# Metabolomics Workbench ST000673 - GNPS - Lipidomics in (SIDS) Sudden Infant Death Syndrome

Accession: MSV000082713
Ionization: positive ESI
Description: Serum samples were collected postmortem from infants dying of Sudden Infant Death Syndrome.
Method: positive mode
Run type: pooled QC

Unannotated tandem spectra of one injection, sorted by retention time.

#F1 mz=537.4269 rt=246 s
strong (>30%): 537.4219
medium (5-30%): 59.0632 477.3269 478.8707
weak (<5%): 419.8533 479.3714 337.2011 304.9026 520.2364 504.1122 417.1633 282.0500 376.8304 337.2133 88.1155 477.1981 245.8919 435.8432 281.0404 360.8277 151.0742 186.8792 327.9646 361.0905 520.4357 519.4348 519.8434 505.3901 493.1978

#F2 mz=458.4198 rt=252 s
strong (>30%): 458.4179 88.1136
medium (5-30%): 441.3282 398.2911 441.3716 423.3463 423.3259 423.3828 377.3414 165.0919 391.3595 173.0362
weak (<5%): 405.3684 132.1403 286.1758 423.3641 88.0745 81.0684 409.3170 59.0624 377.3106 363.3254 357.2627 423.4147 417.2606

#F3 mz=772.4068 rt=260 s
strong (>30%): 699.3195 755.3835 772.4106
medium (5-30%): 579.2634 643.2598 535.2034
weak (<5%): 283.1684

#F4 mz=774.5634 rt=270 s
strong (>30%): 774.5588 756.5511
medium (5-30%): 184.0727

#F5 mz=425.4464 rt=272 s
strong (>30%): 88.1132
medium (5-30%): 425.4471 88.0773 408.3367 240.1540
weak (<5%): 239.1490

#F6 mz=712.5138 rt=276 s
strong (>30%): 712.5129
medium (5-30%): 88.1130
weak (<5%): 621.2938 625.4198 694.3798 694.3519 89.1167 644.2921 505.3463

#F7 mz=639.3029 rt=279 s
strong (>30%): 622.3104 566.2490
medium (5-30%): 510.1868 509.1839 454.1253 336.1805 565.2473 335.1768 453.1218 279.1141 272.2089 280.1177 223.0512 621.3098
weak (<5%): 271.2056 224.0547

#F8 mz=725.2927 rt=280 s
strong (>30%): 643.2907 725.2947
medium (5-30%): 624.3209 684.2292
weak (<5%): 623.3162 622.3148

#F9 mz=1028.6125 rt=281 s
strong (>30%): 621.3087 638.3348
medium (5-30%): 1028.6107 565.2462
weak (<5%): 509.1861

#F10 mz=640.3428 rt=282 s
strong (>30%): 623.3149
medium (5-30%): 567.2543 511.1909 510.1884 640.3414 566.2516 455.1284 454.1263 622.3148
weak (<5%): 336.1808 337.1836 280.1176 223.0520

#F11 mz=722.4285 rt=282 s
strong (>30%): 621.3094 722.4238
medium (5-30%): 102.1282 509.1849 565.2458

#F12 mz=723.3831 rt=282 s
strong (>30%): 622.3126
medium (5-30%): 102.1286 621.3079 510.1841 566.2512
weak (<5%): 103.1318 509.1831

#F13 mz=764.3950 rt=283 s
strong (>30%): 621.3090 143.1542
medium (5-30%): 663.3218 565.2439 144.1580 509.1866 704.3052
weak (<5%): 617.1812 143.1180

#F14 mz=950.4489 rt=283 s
strong (>30%): 621.3076 950.4381 638.3348
weak (<5%): 565.2512 509.1824 313.1486 643.2933 453.1146

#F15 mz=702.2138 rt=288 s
strong (>30%): 702.2142 355.0707 371.1017 429.0865 445.1182
medium (5-30%): 341.0195 644.2945 281.0518 643.2921 223.0637 266.9997 297.0820 667.1708
weak (<5%): 519.1382 207.0324 685.1990 315.0940 184.0758 503.1052 149.0421 369.2262 463.1240 685.2331 415.0326 642.1891

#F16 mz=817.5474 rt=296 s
strong (>30%): 817.5456
medium (5-30%): 219.1745 688.3970 800.5190 632.3314 179.1061 744.4567 470.2281 576.2685
weak (<5%): 582.3534 163.1116 526.2911 364.1871 308.1245 184.0730 235.1690

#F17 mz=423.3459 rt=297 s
strong (>30%): 423.3429
medium (5-30%): 405.3380 165.0900 373.3118 391.3186 177.0911 151.0743 293.2074 321.2446 279.1954 191.1076 335.2538 307.2235 265.1752
weak (<5%): 179.1042 355.2981 237.1484 247.1687 251.1639 57.0733 163.0780 85.1031 229.1621 219.1376 193.1233 195.1043 205.1234 233.1550 275.1964 261.1812 201.1241 181.0855 303.2286 149.0927 149.0586 187.1121

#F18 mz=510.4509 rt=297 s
strong (>30%): 510.4526 88.1132
medium (5-30%): 469.3802 492.3458 493.4342 493.4732
weak (<5%): 184.0740 451.3643 85.0257 493.4488 457.4463 340.1862 137.1330 475.4533 205.1973 419.3493 283.1969

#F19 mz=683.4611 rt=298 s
strong (>30%): 683.4644
medium (5-30%): 623.3098 623.4266 59.0639
weak (<5%): 610.2516 623.1821 549.4178 648.3480 622.2903 567.2523 545.2631 494.3874 623.3404 563.2866 293.2098 511.1865

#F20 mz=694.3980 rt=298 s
strong (>30%): 694.3949 579.5328
medium (5-30%): 74.0993
weak (<5%): 634.1945

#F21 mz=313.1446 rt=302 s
strong (>30%): 149.0234 91.0552 313.1400 205.0845
medium (5-30%): 239.0730
weak (<5%): 149.0448 296.2127 165.1272 252.9688

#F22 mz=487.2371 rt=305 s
strong (>30%): 417.1580 487.2318
medium (5-30%): 147.0196 361.0973 165.0328
weak (<5%): 147.1145 305.0307

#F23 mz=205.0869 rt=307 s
strong (>30%): 188.0945 169.9637 127.9516
medium (5-30%): 118.0857 103.0084 163.0996 145.0211 188.1506 77.0404

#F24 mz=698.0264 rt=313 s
strong (>30%): 639.4539 515.4612 638.4505 514.4555
medium (5-30%): 638.1546 698.0245 594.1692

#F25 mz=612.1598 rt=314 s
strong (>30%): 355.0691 281.0493 612.1625 297.0811
medium (5-30%): 223.0643 595.1400 207.0314 371.0978 299.0609 266.9963 487.0489
weak (<5%): 373.0912 353.9361 373.0742

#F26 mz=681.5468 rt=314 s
strong (>30%): 681.5518
medium (5-30%): 622.4783 498.4893
weak (<5%): 621.3018 492.4798 468.4710

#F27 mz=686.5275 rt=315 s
strong (>30%): 675.5400 638.4498 184.0721
medium (5-30%): 514.4591 686.5261 676.5378 545.4594 645.2919

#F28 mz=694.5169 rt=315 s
strong (>30%): 694.5176 579.5348
medium (5-30%): 492.4823 474.4662
weak (<5%): 448.7828 664.9725 219.1743 493.4879 621.3387 665.4824 74.1000 654.4019 654.4308 616.1861 236.2403

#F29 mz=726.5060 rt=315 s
strong (>30%): 697.5278 726.5101 184.0722 514.4603
medium (5-30%): 638.4465 698.5276 697.5698 667.4937 638.4632 697.4922 666.4658 666.4822 543.5006 537.4811 708.5649
weak (<5%): 572.4883 185.0757 639.4449 74.0955

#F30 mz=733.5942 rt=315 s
strong (>30%): 675.5389 616.1759 184.0726
medium (5-30%): 674.2328 638.1536

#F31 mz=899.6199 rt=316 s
strong (>30%): 899.6201
medium (5-30%): 697.5263 795.4981 100.1122
weak (<5%): 839.4792 896.7573 616.1663 638.4383 698.5170 699.5106 837.4645 839.4360 868.9559 837.5088 514.4510 869.9714 796.0852 219.1735 736.4022 736.4328 725.5458 734.3756 840.5771 800.4498 692.4257 347.9710 574.2349

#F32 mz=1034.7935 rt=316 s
strong (>30%): 697.5244 644.3298 1034.7988
medium (5-30%): 643.3259 638.4578 698.5182 698.5466 616.1796
weak (<5%): 1003.6497

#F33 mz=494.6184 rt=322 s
strong (>30%): 453.3888 368.3675 187.0339 373.6565
medium (5-30%): 446.3725 83.0891 101.1209 100.1171 453.3581 88.1132 143.1082 104.0788 102.1301 143.1496 103.0859 55.0580

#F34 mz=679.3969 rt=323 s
strong (>30%): 184.0733
medium (5-30%): 185.0766 619.1810
weak (<5%): 59.0633 618.1874

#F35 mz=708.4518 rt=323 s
strong (>30%): 708.4462 649.4991 525.4990
medium (5-30%): 88.1135 621.3416 648.4915 691.3784 593.5182
weak (<5%): 648.1583 691.5108 524.5112 673.4969 640.3235 524.4796

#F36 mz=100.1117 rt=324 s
strong (>30%): 100.1138 55.0572 83.0869
medium (5-30%): 53.0439 58.0703
weak (<5%): 81.0719

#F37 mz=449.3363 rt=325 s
strong (>30%): 431.3818 59.0629
medium (5-30%): 165.0876 166.0964 167.0970 432.4023
weak (<5%): 206.1241 350.3449

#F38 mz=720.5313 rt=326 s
strong (>30%): 720.5377
medium (5-30%): 621.3318 184.0743 660.1409
weak (<5%): 500.4799 518.5028 690.9948 616.1833 100.1117 470.3752 429.3714 391.2809 461.7901 716.4541 518.4798 579.5453 621.3088 521.2076 313.1422 185.0802 718.2043 691.4957 370.2589 615.1954 149.0171

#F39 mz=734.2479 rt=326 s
strong (>30%): 616.1752
medium (5-30%): 674.2230 734.2507 638.1651
weak (<5%): 521.1420

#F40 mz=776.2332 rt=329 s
strong (>30%): 776.2303 371.1004 355.0689
medium (5-30%): 445.1187 429.0888 281.0522 741.1943 341.0176 503.1074 617.1805 266.9977 297.0818 519.1363
weak (<5%): 223.0633 616.1837 415.0337 389.1111 184.0728 716.2818 207.0325 717.4418 593.4562
